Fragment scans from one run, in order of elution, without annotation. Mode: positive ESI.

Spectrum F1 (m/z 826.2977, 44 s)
280.118	999
544.201	266
298.129	214
281.122	160
412.161	132
262.106	108
115.039	101
133.049	96
244.097	92
229.071	84
211.060	63
676.246	60
252.123	56
562.211	55
234.113	52
265.093	51
545.215	49
694.255	47
97.029	45
430.171	37
299.132	35
247.081	33
826.288	33
166.084	31
282.122	30
413.163	30
677.254	27
695.265	26
263.110	25
157.049	23
808.295	18
175.062	17
526.192	16
546.212	16
809.290	16
85.031	15

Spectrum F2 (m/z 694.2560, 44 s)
280.118	999
412.161	198
281.121	189
349.138	155
298.128	149
262.107	134
229.096	125
544.205	112
234.112	108
133.050	82
244.095	75
115.038	71
97.030	67
332.113	65
252.124	59
413.164	56
166.087	54
229.069	52
430.174	42
511.191	39
226.118	36
331.125	34
545.203	34
310.128	33
354.182	32
676.249	32
211.058	32
276.123	29
263.113	28
311.129	27
299.138	27
622.033	26
145.051	26
562.208	26
188.068	26
350.142	25

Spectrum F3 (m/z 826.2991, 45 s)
280.118	999
298.129	207
544.202	195
281.121	160
412.158	118
115.039	101
262.108	99
545.210	98
229.070	95
133.049	91
676.243	77
244.097	61
694.251	57
430.170	56
211.061	50
252.123	49
299.133	46
562.211	45
265.091	40
157.050	34
234.112	32
97.029	31
413.167	30
826.303	30
217.071	27
808.285	27
247.081	26
677.245	24
282.119	23
166.087	22
175.060	21
178.087	18
809.281	18
266.092	18
263.111	18
431.177	16

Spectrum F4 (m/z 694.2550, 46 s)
280.118	999
412.159	214
281.121	207
349.141	181
229.099	155
544.200	134
262.107	124
298.127	124
234.113	97
133.051	96
310.131	93
244.098	84
188.074	59
97.030	54
252.125	51
511.198	49
115.040	48
311.134	42
292.122	39
276.123	35
332.108	35
469.253	32
413.160	32
394.155	31
211.065	30
350.144	30
545.206	29
354.176	28
676.251	28
562.214	27
226.123	26
235.116	26
673.237	25
178.088	23
282.126	23
156.081	23

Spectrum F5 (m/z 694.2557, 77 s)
280.118	999
412.161	193
262.107	147
281.122	127
544.200	125
244.096	99
234.112	88
310.129	83
298.126	80
413.159	59
252.125	58
133.049	38
282.119	34
211.062	32
622.025	32
166.086	32
676.252	28
545.187	24
131.055	24
216.103	24
474.205	24

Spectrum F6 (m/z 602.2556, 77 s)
602.254	999
280.118	238
505.205	189
487.191	63
115.038	60
459.196	55
281.127	46
262.107	44
157.047	37
226.123	36
599.246	35
244.096	34
558.261	32

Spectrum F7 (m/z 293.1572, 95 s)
147.044	999
144.080	459
119.050	139
148.047	101
255.126	80
213.103	68
127.099	65
145.083	59
273.135	37
293.161	34
275.141	23
91.055	21
156.082	19
112.086	18
186.094	18
216.103	17
129.116	16
274.135	16
185.108	15
139.039	14
143.072	14
256.126	14
117.071	13
204.109	13
214.102	12
147.125	12
149.052	12
126.091	10
246.114	10

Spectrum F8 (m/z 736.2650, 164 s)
175.062	999
280.119	742
127.040	216
586.207	214
454.171	176
115.041	136
157.048	130
262.106	117
281.125	101
97.031	98
234.115	90
307.108	90
85.030	81
298.132	78
176.059	72
133.049	67
213.123	56
139.037	53
252.123	53
244.093	52
265.098	50

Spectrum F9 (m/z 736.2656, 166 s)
175.060	999
280.117	787
586.217	215
127.038	208
157.050	180
85.029	138
298.125	129
307.104	125
281.121	122
115.038	119
244.094	115
176.065	107
133.051	103
262.105	94
587.214	85
454.179	61
97.030	58
252.120	57
718.245	57
234.117	56
604.218	52
644.007	52
544.198	49
337.170	47
412.154	46

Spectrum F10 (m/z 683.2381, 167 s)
683.237	999
569.308	101
342.179	78
227.108	50
413.254	48
453.216	46
441.250	44
354.173	43
244.122	42
226.119	41
243.110	40
622.039	39
186.087	38

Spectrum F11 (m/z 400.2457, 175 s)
239.174	999
126.092	369
144.104	153
267.174	147
240.179	124
154.088	83
211.184	80
223.144	67
382.236	65
184.074	50
116.070	44
128.106	42
141.104	36
195.147	34
183.150	34
127.096	34
238.137	31
86.099	29
268.172	29

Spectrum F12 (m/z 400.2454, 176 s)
239.176	999
126.092	411
144.100	205
240.175	203
223.148	135
267.169	94
154.085	93
211.180	75
116.070	61
70.068	58
257.186	54
382.239	39
195.115	35
128.108	35
169.097	34
227.104	32
86.098	30

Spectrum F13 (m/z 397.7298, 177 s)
239.176	999
126.091	469
144.102	253
154.089	86
240.183	83
267.174	71
211.177	66
213.119	65
223.141	60
183.147	51
84.082	50
110.069	44

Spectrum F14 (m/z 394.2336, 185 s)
185.165	999
86.097	615
182.082	240
136.077	226
165.054	153
281.152	132
213.161	124
234.117	110
186.170	61
87.100	48
116.069	44

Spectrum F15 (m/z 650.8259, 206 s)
226.119	999
337.151	941
354.178	510
650.826	327
169.133	278
198.125	262
177.057	236
505.278	227
469.243	226
338.152	217
115.086	166
207.123	157
355.182	155
434.204	144
190.072	134
257.124	134
533.271	129
479.242	127
309.097	125
227.114	112
70.066	105
209.092	102
326.182	101
197.130	100
593.798	96
101.067	94
297.192	90
470.245	87
245.126	84
172.060	82
451.246	82
116.073	82
452.228	82
416.710	78
208.113	77
280.163	76

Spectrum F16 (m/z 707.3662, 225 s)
252.124	999
177.055	451
270.133	403
692.252	259
309.097	242
226.120	216
121.065	127
354.177	126
707.365	93
384.165	90
253.129	89
244.130	88
271.137	64
693.260	63
339.203	52
198.125	51
363.178	50
235.119	49
178.058	47
115.039	46
234.113	45
227.106	41
355.181	39
310.100	39
478.243	34
97.030	34
195.066	30
246.135	30
115.088	28
145.028	28
598.294	27
705.339	26
216.101	26
116.071	25
479.241	22
228.119	22

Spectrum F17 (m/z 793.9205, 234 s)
226.118	999
213.123	854
177.054	696
309.097	611
354.179	509
197.130	379
169.133	292
198.126	248
598.300	242
422.243	236
312.193	212
116.072	205
228.134	202
581.305	201
537.305	147
678.841	147
470.240	141
115.086	131
493.205	126
647.354	114
451.230	112
582.306	109
423.243	106
678.352	106
115.040	100
355.182	98
679.347	98
441.139	94
227.120	87
326.184	86
323.170	84
762.421	78
373.195	76
214.128	72
583.313	69
599.312	68

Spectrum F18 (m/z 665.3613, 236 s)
177.055	999
309.097	640
354.177	488
226.119	280
199.181	206
363.178	130
478.243	127
235.119	109
178.058	108
310.101	100
217.133	97
579.286	86
337.152	72
86.097	72
227.176	71
355.181	70
339.204	68
243.146	56
198.124	55
227.104	54
290.147	49
101.071	49
596.315	48
408.722	47
145.028	44
468.261	43
381.188	43
326.181	42
195.065	40
479.243	40
580.293	39
580.346	38
622.029	36
364.180	35
467.263	34
257.124	33

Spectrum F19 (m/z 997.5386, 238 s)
883.952	999
884.453	907
354.178	840
997.537	574
884.954	504
226.120	359
478.242	288
885.457	194
580.347	159
826.419	146
707.353	129
199.180	120
816.437	117
355.181	117
235.117	86
363.179	84
243.146	84
826.917	80
479.242	76
227.174	75
771.395	66
875.434	65
885.952	60
817.441	60
875.942	60
467.262	59
326.183	58
827.420	56
198.124	55
337.151	51
606.301	51
771.895	49
579.289	48
381.188	47
708.362	47
257.122	45

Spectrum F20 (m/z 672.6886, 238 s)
226.119	999
354.179	627
199.181	546
86.098	312
235.119	257
227.106	246
217.134	230
198.123	226
363.182	209
227.176	197
597.300	186
116.071	173
365.168	169
257.124	165
101.072	162
355.180	143
337.150	140
207.123	134
597.635	134
596.967	131
181.099	121
339.204	114
290.144	112
579.287	110
177.057	107
451.232	107
478.238	107
84.047	98
200.185	94
183.149	90
473.233	80
245.129	78
345.664	78
242.151	77
596.308	77
110.072	74

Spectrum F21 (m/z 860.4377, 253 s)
354.178	999
469.242	566
226.119	547
598.299	229
355.178	188
412.199	168
243.147	160
227.103	155
337.151	150
242.150	136
595.315	134
244.130	126
452.217	122
470.241	115
198.124	102
839.439	100
599.301	91
116.070	88
257.124	87
765.368	69
656.322	63
245.132	56
681.835	51
637.312	50
284.137	49
597.304	48
301.167	47
228.109	47
596.323	45
766.378	44
209.095	42
570.303	42
309.093	42
465.204	42
464.220	41
471.249	41

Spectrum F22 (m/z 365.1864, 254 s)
365.189	999
245.129	892
121.064	527
217.132	132
246.132	121
97.076	108
103.055	81
122.070	51
363.299	44
199.121	41
131.045	40
93.069	36
110.085	31
267.175	27
171.116	27
91.054	26
107.049	24
347.167	24
210.133	23
145.085	23

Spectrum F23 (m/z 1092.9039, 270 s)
354.177	999
226.119	588
469.242	482
598.300	291
470.240	268
823.408	205
227.104	196
355.181	175
694.347	158
579.293	147
243.146	144
695.356	129
451.230	124
824.463	111
936.503	110
244.127	105
938.483	102
824.412	88
580.342	86
808.434	85
937.505	85
951.468	85
116.070	80
452.219	80
580.292	77
217.133	75
707.346	60
326.181	55
581.286	55
471.247	55
198.124	52
337.150	52
806.390	51
599.301	49
939.475	49
412.199	48

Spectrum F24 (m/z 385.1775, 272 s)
385.178	999
255.115	130
137.109	115
138.117	113
330.276	93
367.166	75
227.081	71
348.289	48
72.081	42
365.314	41
347.306	40
311.102	38
131.087	37
349.191	35
301.120	32
123.091	28

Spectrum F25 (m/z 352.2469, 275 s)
352.247	999
350.234	93
333.246	59
120.078	59
209.127	58

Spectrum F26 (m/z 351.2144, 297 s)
351.216	999
349.197	347
335.267	308
317.260	92
109.076	83
336.272	76
121.067	73
333.258	66
165.129	51
208.136	51

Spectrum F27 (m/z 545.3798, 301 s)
443.327	999
425.315	970
150.090	449
444.329	345
426.322	342
491.349	327
455.330	264
545.379	238
509.357	208
463.351	200
348.292	183
461.331	176
473.343	151
527.366	151
180.100	124
528.374	109
510.364	108
543.349	103
175.146	99
492.356	98
330.281	96
365.316	95
529.382	93
367.336	92
377.316	92
474.343	91
511.374	91
456.321	85
437.313	84
464.353	83
445.343	82
349.328	81
347.305	80
349.289	79
441.309	74
70.068	67

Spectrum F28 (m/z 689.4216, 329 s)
425.317	999
426.319	277
455.326	270
473.338	170
437.313	155
427.333	123
653.393	119
635.385	86
347.305	86
330.284	82
671.403	75
689.429	68
175.145	64
654.408	62
491.352	61
672.414	61
150.089	58
328.265	56
617.386	49
259.207	48
214.109	41
510.365	41
474.342	40
443.330	38
636.396	36
673.415	36
509.356	34

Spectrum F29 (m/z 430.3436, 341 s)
387.301	999
111.092	571
430.341	553
138.115	519
292.227	455
346.274	339
137.107	328
413.316	280
388.302	280
359.271	273
320.258	239
303.206	229
415.320	206
234.184	169
159.078	159
414.323	153
121.065	132
139.120	127
347.277	114
137.046	107
360.274	107
293.228	104
331.240	103
342.241	96
416.327	85
276.197	73
344.258	72
321.262	65
389.314	61
228.199	56
250.177	55
330.224	51
318.236	50
97.074	45
112.096	45
294.245	45

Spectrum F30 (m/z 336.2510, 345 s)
336.252	999
319.274	105
317.256	55
206.150	22
320.273	19
318.261	13

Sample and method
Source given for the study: food metagenome
Mass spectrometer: maXis
Sample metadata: food category: food_source_plant; extract: ethanol-water (19:1); method: C18 reverse phase UHPLC, ESI positive, Bruker maXis impact HD; setting: solid material, frozen; material: Grain_mixture_only_brewing
Study: GFOP - Food - Beverage - Data set 1
